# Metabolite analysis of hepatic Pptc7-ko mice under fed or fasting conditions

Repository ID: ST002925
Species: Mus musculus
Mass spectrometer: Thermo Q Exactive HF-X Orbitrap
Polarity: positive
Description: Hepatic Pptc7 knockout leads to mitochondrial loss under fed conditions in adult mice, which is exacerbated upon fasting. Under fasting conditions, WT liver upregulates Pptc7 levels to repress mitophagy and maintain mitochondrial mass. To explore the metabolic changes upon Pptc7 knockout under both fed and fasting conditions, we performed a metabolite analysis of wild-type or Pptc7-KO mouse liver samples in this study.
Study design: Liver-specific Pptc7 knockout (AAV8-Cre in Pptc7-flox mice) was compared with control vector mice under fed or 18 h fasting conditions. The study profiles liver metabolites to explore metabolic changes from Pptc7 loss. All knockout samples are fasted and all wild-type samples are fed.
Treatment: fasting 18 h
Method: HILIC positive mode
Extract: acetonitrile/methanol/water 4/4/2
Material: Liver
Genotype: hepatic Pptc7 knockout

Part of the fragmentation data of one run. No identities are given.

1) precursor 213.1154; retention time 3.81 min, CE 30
94.0655=92 95.0688=69 119.0605=93 120.0638=100 196.0950=85

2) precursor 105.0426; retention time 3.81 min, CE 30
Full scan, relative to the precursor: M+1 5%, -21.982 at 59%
54.8388=83 69.2436=100 86.7801=95

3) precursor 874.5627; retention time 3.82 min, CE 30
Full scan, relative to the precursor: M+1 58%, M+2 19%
94.0655=3 119.0605=3 212.1181=100

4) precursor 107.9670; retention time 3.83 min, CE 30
67.0549=25 80.0501=25 81.0454=100 91.0548=14 93.0576=32

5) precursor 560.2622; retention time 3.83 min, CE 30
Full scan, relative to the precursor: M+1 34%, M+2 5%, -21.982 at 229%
560.2622=100 560.5152=1

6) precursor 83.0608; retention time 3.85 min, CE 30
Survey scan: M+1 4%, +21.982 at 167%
56.0501=3 83.0609=100

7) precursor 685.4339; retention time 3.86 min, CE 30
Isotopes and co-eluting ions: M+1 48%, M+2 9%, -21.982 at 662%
685.4347=100

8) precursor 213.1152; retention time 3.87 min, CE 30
94.0655=95 95.0689=74 119.0605=92 120.0638=100 196.0950=86

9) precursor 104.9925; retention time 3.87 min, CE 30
54.4050=84 54.6862=88 93.2436=100

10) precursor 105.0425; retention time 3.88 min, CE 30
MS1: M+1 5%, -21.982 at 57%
50.6959=97 54.9664=80 59.6081=99 64.5765=84 65.4444=93 85.3868=94 85.5860=89 99.5884=100

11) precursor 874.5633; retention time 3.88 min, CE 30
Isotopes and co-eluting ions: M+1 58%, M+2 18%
94.0655=3 119.0604=4 212.1180=100

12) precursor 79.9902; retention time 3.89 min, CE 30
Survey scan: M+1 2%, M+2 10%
53.0393=100

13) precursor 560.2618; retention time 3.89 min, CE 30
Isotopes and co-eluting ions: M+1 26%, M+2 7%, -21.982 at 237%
560.2622=100

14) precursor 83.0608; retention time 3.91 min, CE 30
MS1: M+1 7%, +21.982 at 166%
56.0501=4 83.0609=100

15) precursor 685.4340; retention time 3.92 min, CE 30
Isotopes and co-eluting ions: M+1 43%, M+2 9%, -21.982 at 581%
670.4117=1 685.4348=100

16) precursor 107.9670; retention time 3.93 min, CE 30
57.8932=11 67.0548=18 80.0499=39 81.0453=100 89.1219=12 93.0578=40 100.0151=13

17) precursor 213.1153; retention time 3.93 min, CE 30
94.0655=100 95.0689=77 119.0605=95 120.0638=99 196.0950=91

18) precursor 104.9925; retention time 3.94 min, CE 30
54.0304=96 103.0547=100

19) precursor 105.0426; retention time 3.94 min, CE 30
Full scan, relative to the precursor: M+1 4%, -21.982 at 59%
60.9522=100 70.0277=99 70.9424=100

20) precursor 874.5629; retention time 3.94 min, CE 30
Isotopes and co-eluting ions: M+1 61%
94.0655=2 119.0604=3 212.1180=100

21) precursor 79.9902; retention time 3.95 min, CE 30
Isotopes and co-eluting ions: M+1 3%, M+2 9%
53.0392=100

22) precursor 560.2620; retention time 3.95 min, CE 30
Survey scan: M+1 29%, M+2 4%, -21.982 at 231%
560.2623=100

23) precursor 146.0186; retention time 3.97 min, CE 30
61.0113=58 85.8897=21 86.0970=100 130.1587=18

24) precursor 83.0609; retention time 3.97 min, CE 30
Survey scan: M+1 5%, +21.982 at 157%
55.0549=1 56.0502=4 83.0610=100

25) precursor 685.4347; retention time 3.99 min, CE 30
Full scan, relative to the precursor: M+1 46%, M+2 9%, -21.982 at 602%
670.4120=1 685.4347=100

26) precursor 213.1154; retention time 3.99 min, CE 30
94.0655=96 95.0689=74 119.0605=93 120.0638=100 196.0950=86

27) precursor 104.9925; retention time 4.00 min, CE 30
52.1925=79 57.4657=79 63.1499=91 66.7731=92 73.8532=86 74.1509=90 83.7825=85 98.1186=100

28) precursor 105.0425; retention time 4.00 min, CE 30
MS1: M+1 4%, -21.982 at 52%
50.8564=79 55.6757=87 57.2457=94 64.4299=98 77.7151=100 90.8021=83 100.2162=83

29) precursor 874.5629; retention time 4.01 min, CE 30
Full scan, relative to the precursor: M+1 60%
94.0655=3 119.0605=3 212.1181=100

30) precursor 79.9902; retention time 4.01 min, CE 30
53.0393=100 56.8908=32

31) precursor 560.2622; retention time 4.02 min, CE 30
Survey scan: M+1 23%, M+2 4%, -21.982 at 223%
560.2623=100 560.5149=1

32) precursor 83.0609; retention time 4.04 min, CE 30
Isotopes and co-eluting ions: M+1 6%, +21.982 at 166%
56.0502=4 83.0609=100

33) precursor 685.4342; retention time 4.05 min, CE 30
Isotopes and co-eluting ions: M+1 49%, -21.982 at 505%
670.4109=1 685.4347=100

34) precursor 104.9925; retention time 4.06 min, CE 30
50.0390=100 60.9080=92

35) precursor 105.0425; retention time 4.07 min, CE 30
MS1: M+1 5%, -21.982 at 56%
61.0847=100 61.8936=76 63.9883=69 80.9972=78 83.0419=75 99.8552=84

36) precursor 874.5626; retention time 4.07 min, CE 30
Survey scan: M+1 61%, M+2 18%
94.0655=3 119.0604=3 212.1180=100

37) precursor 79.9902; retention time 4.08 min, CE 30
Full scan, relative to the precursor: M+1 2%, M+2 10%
53.0392=100

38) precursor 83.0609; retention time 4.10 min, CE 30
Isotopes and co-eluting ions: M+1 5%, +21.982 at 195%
56.0501=4 83.0609=100

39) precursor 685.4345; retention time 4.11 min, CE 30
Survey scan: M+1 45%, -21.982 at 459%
670.4108=1 685.4351=100

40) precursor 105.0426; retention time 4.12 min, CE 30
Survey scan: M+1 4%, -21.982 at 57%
61.4948=80 66.9431=100 95.3849=100 95.7027=86 101.2228=86
